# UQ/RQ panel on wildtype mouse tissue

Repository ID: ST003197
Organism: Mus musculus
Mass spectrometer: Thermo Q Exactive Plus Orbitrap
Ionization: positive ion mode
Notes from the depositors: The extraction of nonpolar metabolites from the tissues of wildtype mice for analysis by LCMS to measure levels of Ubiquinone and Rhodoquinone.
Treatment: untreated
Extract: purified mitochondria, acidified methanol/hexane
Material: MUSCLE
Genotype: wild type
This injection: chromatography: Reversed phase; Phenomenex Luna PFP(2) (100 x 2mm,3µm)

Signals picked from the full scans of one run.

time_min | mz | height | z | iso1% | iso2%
2.41 | 811.602 | 1.2e4 | - | - | -
2.41 | 747.575 | 1.2e4 | - | - | -
2.43 | 628.538 | 1.6e4 | - | - | -
2.43 | 834.600 | 1.4e4 | - | - | -
2.43 | 776.564 | 1.3e4 | 1 | 53 | -
2.43 | 752.542 | 1.7e4 | - | - | -
2.44 | 747.591 | 1.4e4 | - | - | -
2.45 | 720.558 | 1.5e4 | - | - | -
2.46 | 747.586 | 1.5e4 | - | - | -
2.49 | 722.503 | 1.8e4 | - | - | -
2.49 | 816.713 | 1.7e4 | - | - | -
2.52 | 834.615 | 1.4e4 | - | - | -
2.52 | 747.579 | 1.4e4 | - | - | -
2.52 | 718.565 | 1.3e4 | - | - | -
2.53 | 811.597 | 1.5e4 | - | - | -
2.54 | 834.619 | 1.3e4 | - | - | -
2.57 | 752.551 | 1.7e4 | - | - | -
2.57 | 722.502 | 1.4e4 | - | - | -
2.57 | 747.578 | 1.3e4 | - | - | -
2.57 | 709.510 | 1.4e4 | - | - | -
2.58 | 628.523 | 1.3e4 | - | - | -
2.59 | 709.505 | 1.3e4 | - | - | -
2.59 | 812.525 | 4.6e4 | - | - | -
2.60 | 858.699 | 1.3e4 | - | - | -
2.60 | 887.565 | 1.2e4 | - | - | -
2.60 | 747.591 | 1.5e4 | - | - | -
2.60 | 844.678 | 1.5e4 | - | - | -
2.60 | 804.574 | 1.4e4 | - | - | -
2.61 | 870.702 | 1.3e4 | - | - | -
2.61 | 781.594 | 2.3e4 | - | - | -
2.61 | 858.713 | 1.5e4 | - | - | -
2.62 | 846.629 | 1.2e4 | - | - | -
2.62 | 720.569 | 2.5e4 | - | - | -
2.62 | 816.714 | 1.8e4 | - | - | -
2.62 | 870.689 | 1.6e4 | 1 | 54 | -
2.62 | 794.593 | 1.3e4 | - | - | -
2.62 | 834.608 | 2.5e4 | 1 | 37 | -
2.62 | 808.586 | 4.6e4 | 1 | 49 | -
2.62 | 814.698 | 2.5e4 | - | - | -
2.62 | 926.768 | 1.3e4 | - | - | -
2.62 | 648.455 | 1.3e4 | - | - | -
2.62 | 747.581 | 1.2e4 | - | - | -
2.63 | 754.538 | 4.8e4 | 1 | 47 | -
2.63 | 787.596 | 4.5e4 | - | - | -
2.63 | 784.585 | 4.0e4 | 1 | 37 | -
2.63 | 707.544 | 2.6e4 | - | - | -
2.63 | 718.573 | 2.0e4 | - | - | -
2.63 | 728.528 | 1.4e4 | 1 | 41 | -
2.63 | 737.578 | 1.3e4 | - | - | -
2.63 | 620.515 | 4.7e4 | - | - | -
2.63 | 811.596 | 2.8e4 | - | - | -
2.63 | 835.611 | 1.4e4 | - | - | -
2.63 | 780.589 | 4.4e4 | 1 | 52 | -
2.63 | 792.572 | 2.3e4 | - | - | -
2.63 | 844.694 | 2.1e4 | - | - | -
2.63 | 807.575 | 2.0e4 | - | - | -
2.63 | 926.761 | 2.0e4 | 1 | 54 | -
2.63 | 832.591 | 1.6e4 | - | - | -
2.64 | 804.571 | 1.7e4 | - | - | -
2.64 | 720.565 | 2.0e4 | - | - | -
2.64 | 814.544 | 1.8e4 | - | - | -
2.68 | 747.578 | 1.2e4 | - | - | -
2.69 | 887.565 | 1.5e4 | - | - | -
2.69 | 709.510 | 1.6e4 | 1 | 28 | -
2.70 | 628.538 | 1.4e4 | - | - | -
2.71 | 904.588 | 1.9e4 | - | - | -
2.72 | 834.601 | 1.3e4 | 1 | 48 | -
2.72 | 747.580 | 1.3e4 | - | - | -
2.74 | 752.549 | 1.7e4 | - | - | -
2.74 | 804.585 | 1.4e4 | - | - | -
2.75 | 628.533 | 1.5e4 | - | - | -
2.75 | 811.597 | 1.4e4 | - | - | -
2.76 | 814.547 | 1.8e4 | - | - | -
2.76 | 628.524 | 1.6e4 | - | - | -
2.77 | 722.501 | 1.7e4 | - | - | -
2.77 | 834.608 | 1.2e4 | - | - | -
2.77 | 752.542 | 1.6e4 | 1 | 42 | -
2.78 | 752.551 | 1.4e4 | 1 | 57 | -
2.80 | 628.535 | 1.3e4 | - | - | -
2.81 | 752.552 | 1.5e4 | - | - | -
2.81 | 761.219 | 1.4e4 | - | - | -
2.82 | 887.560 | 1.2e4 | - | - | -
2.82 | 718.567 | 1.2e4 | - | - | -
2.83 | 628.536 | 1.4e4 | - | - | -
2.83 | 846.617 | 1.8e4 | - | - | -
2.85 | 811.598 | 1.4e4 | - | - | -
2.86 | 752.546 | 1.4e4 | - | - | -
2.88 | 747.577 | 1.2e4 | - | - | -
2.90 | 834.601 | 1.3e4 | - | - | -
2.92 | 814.698 | 1.7e4 | - | - | -
2.93 | 628.541 | 1.4e4 | - | - | -
2.98 | 720.571 | 1.5e4 | - | - | -
2.98 | 752.549 | 1.7e4 | - | - | -
3.01 | 722.506 | 1.4e4 | - | - | -
3.12 | 718.572 | 1.2e4 | 1 | 50 | -
3.23 | 628.543 | 1.4e4 | - | - | -
3.28 | 834.611 | 1.4e4 | - | - | -
3.34 | 628.522 | 1.2e4 | - | - | -
3.42 | 834.611 | 1.3e4 | - | - | -
3.42 | 768.571 | 1.2e4 | - | - | -
3.44 | 814.702 | 1.7e4 | - | - | -
3.45 | 752.546 | 1.5e4 | - | - | -
3.51 | 628.520 | 1.4e4 | - | - | -
3.57 | 709.515 | 1.2e4 | - | - | -
3.60 | 718.567 | 1.3e4 | - | - | -
3.67 | 628.532 | 1.2e4 | - | - | -
3.78 | 834.599 | 1.4e4 | - | - | -
3.83 | 761.218 | 1.4e4 | - | - | -
3.84 | 846.617 | 2.1e4 | 1 | 56 | -
3.86 | 838.545 | 2.3e4 | - | - | -
3.86 | 642.515 | 1.3e4 | - | - | -
3.90 | 660.499 | 2.5e4 | - | - | -
3.90 | 912.782 | 1.5e4 | 1 | 51 | -
3.90 | 703.541 | 1.3e4 | - | - | -
3.91 | 886.766 | 5.4e4 | 1 | 54 | 28
3.91 | 870.702 | 5.4e4 | 1 | 53 | -
3.91 | 792.577 | 5.3e4 | - | - | -
3.91 | 707.544 | 4.4e4 | - | - | -
3.91 | 614.371 | 2.5e4 | - | - | -
3.91 | 978.790 | 2.5e4 | 1 | 56 | -
3.91 | 924.741 | 2.3e4 | - | - | -
3.91 | 634.541 | 2.2e4 | - | - | -
3.91 | 896.722 | 1.9e4 | - | - | -
3.91 | 948.742 | 1.5e4 | - | - | -
3.91 | 654.544 | 1.5e4 | - | - | -
3.91 | 892.674 | 1.4e4 | 1 | 78 | -
3.91 | 729.532 | 1.4e4 | - | - | -
3.91 | 873.705 | 1.4e4 | - | - | -
3.91 | 652.543 | 1.2e4 | 1 | 51 | -
3.92 | 858.709 | 5.1e4 | 1 | 45 | -
3.92 | 718.575 | 4.8e4 | 1 | 47 | -
3.92 | 922.725 | 4.7e4 | 1 | 50 | -
3.92 | 768.578 | 4.5e4 | 1 | 40 | -
3.92 | 950.759 | 4.5e4 | 1 | 57 | -
3.92 | 832.585 | 4.4e4 | 1 | 52 | -
3.92 | 814.702 | 3.8e4 | - | - | -
3.92 | 952.773 | 3.5e4 | 1 | 54 | -
3.92 | 914.765 | 3.5e4 | 1 | 59 | -
3.92 | 804.564 | 3.3e4 | 1 | 53 | -
3.92 | 894.699 | 2.9e4 | 1 | 62 | -
3.92 | 884.749 | 2.8e4 | 1 | 58 | -
3.92 | 940.780 | 2.3e4 | 1 | 76 | -
3.92 | 740.553 | 2.3e4 | 1 | 55 | 100
3.92 | 976.771 | 2.2e4 | 1 | 62 | -
3.92 | 830.569 | 1.8e4 | - | - | -
3.92 | 887.563 | 1.7e4 | - | - | -
3.92 | 898.735 | 1.6e4 | 1 | 57 | -
3.93 | 603.538 | 2.8e4 | - | - | -
3.93 | 625.518 | 1.6e4 | - | - | -
3.93 | 879.508 | 1.2e4 | - | - | -
3.93 | 817.690 | 1.2e4 | - | - | -
3.95 | 777.565 | 1.8e4 | - | - | -
3.96 | 623.507 | 2.7e4 | 1 | 57 | -
3.96 | 669.338 | 1.9e4 | - | - | -
3.97 | 904.585 | 1.5e4 | - | - | -
3.98 | 605.550 | 5.3e4 | 1 | 38 | -
3.98 | 764.537 | 5.2e4 | - | - | -
3.98 | 818.600 | 3.6e4 | 1 | 52 | -
3.98 | 747.576 | 2.2e4 | - | - | -
3.99 | 731.582 | 4.9e4 | - | - | -
3.99 | 756.570 | 4.5e4 | - | - | -
3.99 | 814.676 | 2.3e4 | - | - | -
3.99 | 848.642 | 1.5e4 | - | - | -
3.99 | 771.516 | 1.2e4 | - | - | -
4.00 | 846.614 | 2.7e4 | - | - | -
4.00 | 762.487 | 2.6e4 | 1 | 47 | -
4.00 | 839.544 | 1.8e4 | - | - | -
4.01 | 806.591 | 4.4e4 | 1 | 50 | -
4.01 | 692.525 | 2.4e4 | - | - | -
4.01 | 914.775 | 2.1e4 | - | - | -
4.01 | 726.544 | 1.7e4 | - | - | -
4.01 | 871.687 | 1.4e4 | - | - | -
4.02 | 693.425 | 2.4e4 | - | - | -
4.02 | 647.357 | 2.2e4 | - | - | -
4.02 | 927.774 | 2.1e4 | - | - | -
4.02 | 605.397 | 1.4e4 | - | - | -
4.03 | 750.544 | 3.5e4 | - | - | -
4.03 | 669.327 | 2.6e4 | - | - | -
4.03 | 757.586 | 2.5e4 | - | - | -
4.03 | 749.533 | 2.3e4 | - | - | -
4.03 | 815.547 | 1.7e4 | - | - | -
4.03 | 687.538 | 1.5e4 | - | - | -
4.03 | 908.545 | 1.3e4 | - | - | -
4.04 | 645.496 | 2.8e4 | - | - | -
4.04 | 738.524 | 2.3e4 | - | - | -
4.04 | 694.543 | 1.8e4 | - | - | -
4.04 | 861.489 | 1.3e4 | - | - | -
4.05 | 724.527 | 3.7e4 | 1 | 56 | -
4.06 | 677.504 | 4.5e4 | - | - | -
4.06 | 796.626 | 4.2e4 | - | - | -
4.06 | 729.551 | 1.7e4 | - | - | -
4.06 | 795.461 | 1.6e4 | - | - | -
4.06 | 952.577 | 1.5e4 | - | - | -
4.06 | 779.582 | 1.4e4 | - | - | -
4.06 | 647.464 | 1.2e4 | - | - | -
4.07 | 938.456 | 2.2e4 | 1 | 45 | -
4.07 | 657.530 | 1.6e4 | - | - | -
4.08 | 833.440 | 3.2e4 | 1 | 56 | -
4.08 | 749.545 | 2.2e4 | - | - | -
4.08 | 705.519 | 1.7e4 | - | - | -
